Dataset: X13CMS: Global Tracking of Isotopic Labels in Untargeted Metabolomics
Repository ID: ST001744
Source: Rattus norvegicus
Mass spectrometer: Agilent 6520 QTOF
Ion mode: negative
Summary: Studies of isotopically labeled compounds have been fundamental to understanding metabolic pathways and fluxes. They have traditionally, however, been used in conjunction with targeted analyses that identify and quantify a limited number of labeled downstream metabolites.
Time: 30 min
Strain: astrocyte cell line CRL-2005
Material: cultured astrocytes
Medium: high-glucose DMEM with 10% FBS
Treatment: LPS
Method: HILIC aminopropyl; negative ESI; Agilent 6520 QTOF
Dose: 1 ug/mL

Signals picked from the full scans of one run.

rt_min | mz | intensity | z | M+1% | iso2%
18.26 | 1055.901 | 2.7e3 | - | - | -
18.26 | 1024.892 | 2.6e3 | - | - | -
18.26 | 1253.826 | 2.5e3 | - | - | -
18.27 | 587.943 | 3.8e3 | - | - | -
18.27 | 924.817 | 3.3e3 | - | - | -
18.27 | 725.968 | 3.2e3 | - | - | -
18.27 | 720.941 | 2.6e3 | - | - | -
18.27 | 713.876 | 2.5e3 | - | - | -
18.29 | 724.901 | 1.2e4 | 1 | 41 | -
18.29 | 866.861 | 6.8e3 | - | - | -
18.29 | 891.915 | 3.6e3 | - | - | -
18.29 | 1076.914 | 3.3e3 | - | - | -
18.29 | 818.904 | 2.7e3 | - | - | -
18.30 | 402.974 | 4.3e3 | - | - | -
18.30 | 810.899 | 4.3e3 | - | - | -
18.30 | 865.871 | 3.0e3 | - | - | -
18.32 | 795.877 | 3.4e3 | - | - | -
18.32 | 755.875 | 3.2e3 | - | - | -
18.32 | 798.976 | 2.9e3 | - | - | -
18.32 | 643.971 | 2.9e3 | - | - | -
18.32 | 1028.855 | 2.9e3 | - | - | -
18.32 | 824.857 | 2.6e3 | - | - | -
18.34 | 782.860 | 5.9e3 | - | - | -
18.34 | 1006.826 | 3.4e3 | - | - | -
18.34 | 867.893 | 3.2e3 | - | - | -
18.34 | 119.972 | 3.1e3 | - | - | -
18.34 | 947.868 | 2.9e3 | - | - | -
18.34 | 260.927 | 2.9e3 | - | - | -
18.34 | 865.882 | 2.7e3 | - | - | -
18.34 | 791.919 | 2.6e3 | - | - | -
18.35 | 725.928 | 4.6e3 | - | - | -
18.35 | 785.884 | 3.2e3 | - | - | -
18.35 | 708.914 | 2.6e3 | - | - | -
18.37 | 784.859 | 8.6e3 | - | - | -
18.37 | 774.028 | 7.3e3 | - | - | -
18.37 | 751.968 | 3.3e3 | - | - | -
18.37 | 1031.877 | 2.9e3 | - | - | -
18.37 | 743.857 | 2.7e3 | - | - | -
18.37 | 754.889 | 2.5e3 | - | - | -
18.38 | 642.899 | 1.2e4 | - | - | -
18.38 | 692.030 | 1.0e4 | - | - | -
18.38 | 727.922 | 3.6e3 | - | - | -
18.38 | 901.892 | 2.8e3 | - | - | -
18.38 | 877.864 | 2.7e3 | - | - | -
18.40 | 258.929 | 1.3e4 | - | - | -
18.40 | 702.857 | 8.8e3 | - | - | -
18.40 | 728.898 | 4.8e3 | - | - | -
18.40 | 950.859 | 3.0e3 | - | - | -
18.40 | 758.820 | 3.0e3 | - | - | -
18.40 | 825.855 | 2.6e3 | - | - | -
18.40 | 834.924 | 2.5e3 | - | - | -
18.40 | 1020.931 | 2.5e3 | - | - | -
18.41 | 807.923 | 4.7e3 | - | - | -
18.41 | 564.895 | 4.3e3 | - | - | -
18.41 | 842.821 | 4.0e3 | - | - | -
18.41 | 215.031 | 3.0e3 | - | - | -
18.43 | 644.898 | 1.3e4 | - | - | -
18.43 | 646.896 | 4.6e3 | - | - | -
18.43 | 505.999 | 3.8e3 | - | - | -
18.43 | 421.941 | 3.7e3 | - | - | -
18.43 | 622.852 | 3.5e3 | - | - | -
18.43 | 739.952 | 2.6e3 | - | - | -
18.43 | 926.827 | 2.5e3 | - | - | -
18.43 | 1007.846 | 2.5e3 | - | - | -
18.43 | 947.883 | 2.5e3 | - | - | -
18.45 | 760.816 | 5.2e3 | - | - | -
18.45 | 618.854 | 5.0e3 | - | - | -
18.45 | 704.855 | 4.7e3 | - | - | -
18.45 | 786.857 | 4.3e3 | - | - | -
18.45 | 424.932 | 4.3e3 | - | - | -
18.45 | 868.861 | 3.5e3 | - | - | -
18.46 | 560.897 | 1.2e4 | - | - | -
18.46 | 667.996 | 7.2e3 | - | - | -
18.46 | 320.970 | 4.7e3 | - | - | -
18.46 | 643.958 | 4.5e3 | - | - | -
18.46 | 727.936 | 3.6e3 | - | - | -
18.46 | 848.885 | 2.6e3 | - | - | -
18.48 | 117.975 | 8.7e3 | - | - | -
18.48 | 700.857 | 6.1e3 | - | - | -
18.48 | 785.896 | 3.4e3 | - | - | -
18.48 | 783.892 | 3.0e3 | - | - | -
18.49 | 692.052 | 1.1e4 | - | - | -
18.49 | 562.897 | 1.1e4 | - | - | -
18.49 | 480.894 | 9.0e3 | - | - | -
18.49 | 586.012 | 7.7e3 | - | - | -
18.49 | 668.006 | 7.3e3 | - | - | -
18.49 | 725.942 | 4.3e3 | - | - | -
18.49 | 482.893 | 3.5e3 | - | - | -
18.49 | 701.892 | 2.8e3 | - | - | -
18.51 | 610.054 | 1.5e4 | - | - | -
18.51 | 119.048 | 8.4e3 | - | - | -
18.51 | 807.937 | 3.7e3 | - | - | -
18.51 | 611.981 | 3.4e3 | - | - | -
18.51 | 621.922 | 2.6e3 | - | - | -
18.52 | 478.895 | 8.8e3 | - | - | -
18.52 | 620.854 | 6.8e3 | - | - | -
18.52 | 253.030 | 5.5e3 | - | - | -
18.52 | 645.952 | 3.5e3 | - | - | -
18.52 | 619.926 | 2.5e3 | - | - | -
18.56 | 587.992 | 3.8e3 | - | - | -
